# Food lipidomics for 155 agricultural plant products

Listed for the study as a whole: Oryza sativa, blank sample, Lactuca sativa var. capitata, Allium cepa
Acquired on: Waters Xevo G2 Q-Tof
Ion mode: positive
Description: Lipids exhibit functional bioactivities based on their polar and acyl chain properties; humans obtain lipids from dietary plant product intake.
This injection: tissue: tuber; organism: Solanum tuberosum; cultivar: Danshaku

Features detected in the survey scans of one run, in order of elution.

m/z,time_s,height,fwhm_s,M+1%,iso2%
198.162,655,5.2e2,2,-,-
125.108,655,5.1e2,2,-,-
183.150,655,4.6e2,2,-,-
199.168,655,3.3e2,1,-,-
392.289,655,4.2e2,4,-,-
950.907,655,2.8e2,4,-,-
151.118,656,4.8e2,1,-,-
206.154,656,2.8e2,2,-,-
392.301,656,4.0e2,2,-,-
371.310,656,3.8e2,1,-,-
251.181,656,2.3e2,5,-,-
427.379,657,6.3e2,6,-,-
137.111,657,3.1e2,2,-,-
338.343,657,2.6e2,2,-,-
195.125,657,2.5e2,1,-,-
151.126,657,3.8e2,2,-,-
575.507,657,3.1e2,3,-,-
158.152,658,4.0e2,3,-,-
128.112,658,2.9e2,2,-,-
185.120,658,2.3e2,2,-,-
151.122,658,4.8e2,1,-,-
129.103,658,3.0e2,1,-,-
302.215,658,2.6e2,1,-,-
114.093,659,2.6e2,8,-,-
137.106,659,2.3e2,4,-,-
171.151,660,5.9e2,3,-,-
207.162,660,2.7e2,2,-,-
392.279,660,5.5e2,2,-,-
690.503,660,3.2e2,3,-,-
129.104,661,2.5e2,3,-,-
209.084,661,2.5e2,3,-,-
142.124,662,6.4e2,1,-,-
198.157,662,2.4e2,1,-,-
183.149,662,5.3e2,3,-,-
171.145,662,2.9e2,2,-,-
224.163,662,3.2e2,2,-,-
158.155,662,2.8e2,2,-,-
137.110,662,2.7e2,1,-,-
125.111,663,2.3e2,4,-,-
170.132,663,7.9e2,3,-,-
131.109,663,3.6e2,1,-,-
279.157,663,3.1e2,3,-,-
151.124,664,7.9e2,1,-,-
199.178,664,3.0e2,2,-,-
139.126,664,5.2e2,2,-,-
128.110,664,4.9e2,3,-,-
199.170,664,4.9e2,2,-,-
142.123,664,3.2e2,3,-,-
427.366,664,3.5e2,2,-,-
183.151,665,5.3e2,3,-,-
170.156,665,2.3e2,1,-,-
149.025,665,7.1e2,4,-,-
128.107,665,6.0e2,2,-,-
156.135,665,4.8e2,2,-,-
139.121,665,4.6e2,3,-,-
114.093,665,2.8e2,3,-,-
403.237,665,2.5e2,2,-,-
207.162,666,4.1e2,3,-,-
219.178,666,2.4e2,2,-,-
251.179,667,3.2e2,2,-,-
758.583,667,2.3e2,2,-,-
279.162,667,2.8e2,3,-,-
167.038,667,2.8e2,3,-,-
155.115,667,5.0e2,2,-,-
419.310,667,4.5e2,1,-,-
171.146,667,3.2e2,2,-,-
137.105,667,2.2e2,1,-,-
155.122,668,3.3e2,4,-,-
111.097,668,2.6e2,3,-,-
209.091,668,2.5e2,2,-,-
392.285,668,3.9e2,3,-,-
151.125,668,3.7e2,2,-,-
125.109,668,3.2e2,2,-,-
427.365,668,3.0e2,3,-,-
111.092,669,2.5e2,4,-,-
171.150,669,5.4e2,7,-,-
149.022,669,4.1e2,3,-,-
142.125,670,2.4e2,4,-,-
427.381,670,6.8e2,5,-,-
251.128,670,3.7e2,1,-,-
156.137,670,3.1e2,4,-,-
129.100,670,3.0e2,3,-,-
158.155,670,2.6e2,3,-,-
142.121,670,2.5e2,2,-,-
183.152,671,4.1e2,4,-,-
137.109,671,2.8e2,1,-,-
1067.025,671,5.5e2,2,-,-
167.032,671,3.6e2,2,-,-
114.091,671,3.1e2,2,-,-
139.126,671,2.6e2,2,-,-
151.126,672,3.1e2,2,-,-
199.170,672,2.5e2,3,-,-
171.151,672,5.0e2,2,-,-
129.104,672,2.6e2,2,-,-
392.286,673,5.1e2,3,-,-
183.145,673,6.8e2,2,-,-
167.035,673,3.9e2,4,-,-
111.094,673,4.1e2,2,-,-
451.362,673,3.7e2,2,-,-
339.340,673,2.9e2,2,-,-
